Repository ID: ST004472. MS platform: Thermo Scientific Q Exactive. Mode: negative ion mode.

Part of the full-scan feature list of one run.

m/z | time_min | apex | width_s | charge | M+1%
142.975 | 13.90 | 1.7e6 | 15 | 1 | 8
548.898 | 13.90 | 1.4e6 | 10 | 1 | 10
606.073 | 13.90 | 1.4e6 | 12 | 1 | 20
156.991 | 13.93 | 3.2e8 | 16 | 1 | 5
352.945 | 13.93 | 1.6e7 | 12 | 1 | 8
254.968 | 13.93 | 1.5e7 | 13 | 1 | 7
450.921 | 13.93 | 5.9e6 | 10 | 1 | 10
310.934 | 13.93 | 4.0e6 | 13 | 1 | 7
408.911 | 13.93 | 3.2e6 | 12 | 1 | 8
506.888 | 13.93 | 1.2e6 | 10 | 1 | 12
157.055 | 13.96 | 3.6e6 | 10 | 1 | 5
294.903 | 13.96 | 2.5e6 | 13 | 1 | 6
392.880 | 13.96 | 1.8e6 | 11 | 1 | 7
158.970 | 13.96 | 1.8e6 | 15 | - | -
330.870 | 13.98 | 4.8e6 | 8 | - | -
428.846 | 13.98 | 1.7e6 | 7 | - | -
332.867 | 13.98 | 1.2e6 | 8 | - | -
96.960 | 14.01 | 7.0e7 | 8 | - | -
194.937 | 14.01 | 5.2e6 | 6 | - | -
98.956 | 14.01 | 3.1e6 | 8 | - | -
232.893 | 14.01 | 2.5e6 | 8 | - | -
346.056 | 14.01 | 1.7e6 | 13 | 1 | 12
292.914 | 14.01 | 1.1e6 | 8 | - | -
154.062 | 14.04 | 2.1e7 | 9 | 1 | 7
195.051 | 14.04 | 2.6e6 | 6 | 1 | 6
116.928 | 14.04 | 1.8e6 | 18 | - | -
314.896 | 14.04 | 1.7e6 | 6 | - | -
603.003 | 14.04 | 1.6e6 | 6 | - | -
126.905 | 14.04 | 1.3e6 | 6 | - | -
158.939 | 14.04 | 1.2e6 | 8 | - | -
131.082 | 14.04 | 1.2e6 | 6 | - | -
760.078 | 14.04 | 1.1e6 | 8 | 1 | 24
662.101 | 14.06 | 5.3e6 | 7 | 1 | 26
565.047 | 14.06 | 4.4e6 | 6 | 1 | 19
336.971 | 14.06 | 3.3e6 | 7 | 1 | 9
178.963 | 14.06 | 2.0e6 | 7 | - | -
216.919 | 14.06 | 1.8e6 | 6 | - | -
298.922 | 14.06 | 1.4e6 | 7 | - | -
354.061 | 14.06 | 1.3e6 | 6 | - | -
221.030 | 14.06 | 1.2e6 | 20 | - | -
294.960 | 14.06 | 1.2e6 | 6 | - | -
323.028 | 14.06 | 1.1e6 | 8 | - | -
179.056 | 14.09 | 2.1e7 | 8 | 1 | 6
238.994 | 14.09 | 8.8e6 | 12 | 1 | 6
141.070 | 14.09 | 5.2e6 | 7 | - | -
200.945 | 14.09 | 2.5e6 | 7 | - | -
418.974 | 14.09 | 2.3e6 | 8 | 1 | 10
744.104 | 14.09 | 1.7e6 | 7 | 1 | 30
587.029 | 14.09 | 1.4e6 | 7 | 1 | 19
376.963 | 14.09 | 1.3e6 | 7 | - | -
262.955 | 14.09 | 1.3e6 | 8 | - | -
239.077 | 14.11 | 1.9e7 | 8 | 1 | 9
119.017 | 14.11 | 1.0e7 | 16 | 1 | 3
278.986 | 14.11 | 2.8e6 | 9 | 1 | 7
186.038 | 14.11 | 1.8e6 | 11 | - | -
75.008 | 14.11 | 1.7e6 | 16 | - | -
161.045 | 14.11 | 1.6e6 | 8 | - | -
282.948 | 14.11 | 1.2e6 | 6 | - | -
320.997 | 14.13 | 1.6e7 | 15 | 1 | 9
140.964 | 14.13 | 8.9e6 | 7 | 1 | 5
99.006 | 14.13 | 6.7e6 | 33 | 1 | 3
360.989 | 14.13 | 3.7e6 | 10 | 1 | 11
442.992 | 14.13 | 2.5e6 | 11 | 1 | 11
426.022 | 14.13 | 1.6e6 | 9 | - | -
508.964 | 14.13 | 1.4e6 | 11 | - | -
426.961 | 14.13 | 1.4e6 | 10 | 1 | 14
500.976 | 14.13 | 1.3e6 | 9 | 1 | 16
403.000 | 14.15 | 1.5e7 | 18 | 1 | 12
328.984 | 14.15 | 2.3e6 | 12 | 1 | 8
246.981 | 14.15 | 2.2e6 | 14 | 1 | 8
448.003 | 14.15 | 1.1e6 | 10 | - | -
567.006 | 14.18 | 6.1e6 | 35 | 1 | 14
116.972 | 14.18 | 4.0e6 | 34 | - | -
127.001 | 14.18 | 3.8e6 | 71 | - | -
590.967 | 14.18 | 1.5e6 | 12 | 1 | 22
582.980 | 14.18 | 1.1e6 | 9 | - | -
345.015 | 14.20 | 1.4e7 | 69 | - | -
263.012 | 14.20 | 1.1e7 | 72 | - | -
485.002 | 14.20 | 9.3e6 | 18 | 1 | 14
410.987 | 14.20 | 5.0e6 | 68 | 1 | 9
649.009 | 14.20 | 3.8e6 | 36 | 1 | 19
731.011 | 14.20 | 2.0e6 | 46 | 1 | 21
672.970 | 14.20 | 1.6e6 | 10 | 1 | 18
116.928 | 14.20 | 1.5e6 | 15 | - | -
813.015 | 14.20 | 1.2e6 | 42 | - | -
754.974 | 14.20 | 1.2e6 | 10 | 1 | 18
181.009 | 14.21 | 9.5e6 | 55 | - | -
305.190 | 14.21 | 1.4e6 | 6 | - | -
78.959 | 14.21 | 1.3e6 | 3 | - | -
141.070 | 14.23 | 1.1e7 | 12 | - | -
118.969 | 14.25 | 1.5e6 | 38 | - | -
222.911 | 14.27 | 1.7e6 | 16 | - | -
633.125 | 14.34 | 2.5e6 | 9 | 1 | 24
305.068 | 14.34 | 2.5e6 | 8 | 2 | 27
655.108 | 14.34 | 2.3e6 | 8 | 1 | 30
611.144 | 14.34 | 1.8e6 | 8 | 1 | 29
368.052 | 14.34 | 1.4e6 | 10 | 2 | 24
316.059 | 14.34 | 1.3e6 | 9 | 2 | 24
544.940 | 14.34 | 1.2e6 | 19 | - | -
298.931 | 14.36 | 3.6e6 | 14 | - | -
